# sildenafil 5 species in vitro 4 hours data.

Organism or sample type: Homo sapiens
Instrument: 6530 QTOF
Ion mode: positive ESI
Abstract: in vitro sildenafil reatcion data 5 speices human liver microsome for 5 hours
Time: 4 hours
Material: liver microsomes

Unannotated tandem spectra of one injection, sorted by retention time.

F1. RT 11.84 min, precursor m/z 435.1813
Product m/z | 166.0982 | 254.0842 | 255.1198 | 282.1091 | 283.1196 | 284.1245 | 285.1321 | 299.1134 | 311.1479 | 312.1533
RelativeIntensity | 5 | 17 | 16 | 7 | 100 | 22 | 7 | 15 | 8 | 6

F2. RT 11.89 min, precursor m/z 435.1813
Product m/z | 254.0782 | 255.1188 | 256.1051 | 282.1106 | 283.1183 | 284.1234 | 299.1149 | 300.1170 | 311.1493 | 312.1507
RelativeIntensity | 13 | 14 | 5 | 14 | 100 | 23 | 16 | 5 | 11 | 7

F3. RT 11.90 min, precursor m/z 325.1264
Product m/z | 109.0273 | 109.9753 | 118.9214 | 122.9410 | 139.0712 | 202.9071 | 222.0784 | 246.8725 | 264.8900 | 269.7911
RelativeIntensity | 31 | 40 | 18 | 59 | 54 | 100 | 33 | 28 | 32 | 19

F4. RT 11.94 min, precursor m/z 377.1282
Product m/z | 119.0608 | 136.0491 | 166.0998 | 227.0930 | 255.1141 | 256.1056 | 282.8769 | 283.1215 | 284.1250 | 285.1223
RelativeIntensity | 13 | 18 | 19 | 19 | 45 | 20 | 11 | 24 | 100 | 14

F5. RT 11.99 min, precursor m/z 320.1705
Product m/z | 100.0512 | 117.0678 | 119.0856 | 125.0622 | 129.0638 | 147.9888 | 160.9565 | 162.9063 | 168.9160 | 202.9043
RelativeIntensity | 100 | 20 | 18 | 26 | 17 | 29 | 21 | 12 | 9 | 41

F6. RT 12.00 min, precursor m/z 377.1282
Product m/z | 136.0514 | 166.0953 | 241.1008 | 255.1241 | 256.1043 | 269.1107 | 283.1201 | 284.1263 | 285.1302 | 312.1595
RelativeIntensity | 25 | 21 | 17 | 42 | 16 | 17 | 35 | 100 | 21 | 19

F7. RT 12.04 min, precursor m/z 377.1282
Product m/z | 136.0497 | 228.1024 | 241.0922 | 255.1159 | 256.0970 | 283.1208 | 284.1277 | 285.1292 | 312.1552 | 331.0879
RelativeIntensity | 31 | 12 | 13 | 43 | 25 | 31 | 100 | 17 | 25 | 15

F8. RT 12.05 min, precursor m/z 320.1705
Product m/z | 103.9579 | 116.0284 | 125.0564 | 129.0309 | 143.0429 | 177.9606 | 202.9076 | 204.8988 | 220.9216 | 232.8635
RelativeIntensity | 18 | 43 | 24 | 9 | 16 | 13 | 100 | 12 | 18 | 21

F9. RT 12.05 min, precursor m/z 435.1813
Product m/z | 166.0972 | 254.0847 | 255.1217 | 267.1234 | 282.1082 | 283.1194 | 284.1237 | 299.1119 | 311.1497 | 331.0829
RelativeIntensity | 18 | 15 | 18 | 11 | 18 | 100 | 49 | 26 | 12 | 15

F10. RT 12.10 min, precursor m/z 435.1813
Product m/z | 236.0993 | 238.0937 | 240.0998 | 254.0768 | 255.1272 | 267.1170 | 283.1180 | 284.1165 | 312.1546 | 331.0871
RelativeIntensity | 8 | 8 | 10 | 10 | 10 | 7 | 100 | 29 | 18 | 8

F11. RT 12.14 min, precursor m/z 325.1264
Product m/z | 122.1657 | 129.0625 | 154.9599 | 196.9691 | 202.9096 | 202.9958 | 212.9623 | 219.8840 | 220.9214 | 220.9805
RelativeIntensity | 5 | 25 | 6 | 5 | 100 | 5 | 6 | 14 | 17 | 5

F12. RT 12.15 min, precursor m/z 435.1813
Product m/z | 163.0473 | 236.8647 | 255.1245 | 256.0929 | 281.1391 | 282.1148 | 283.1155 | 284.1216 | 299.1083 | 377.0988
RelativeIntensity | 15 | 17 | 24 | 31 | 17 | 15 | 100 | 37 | 42 | 19
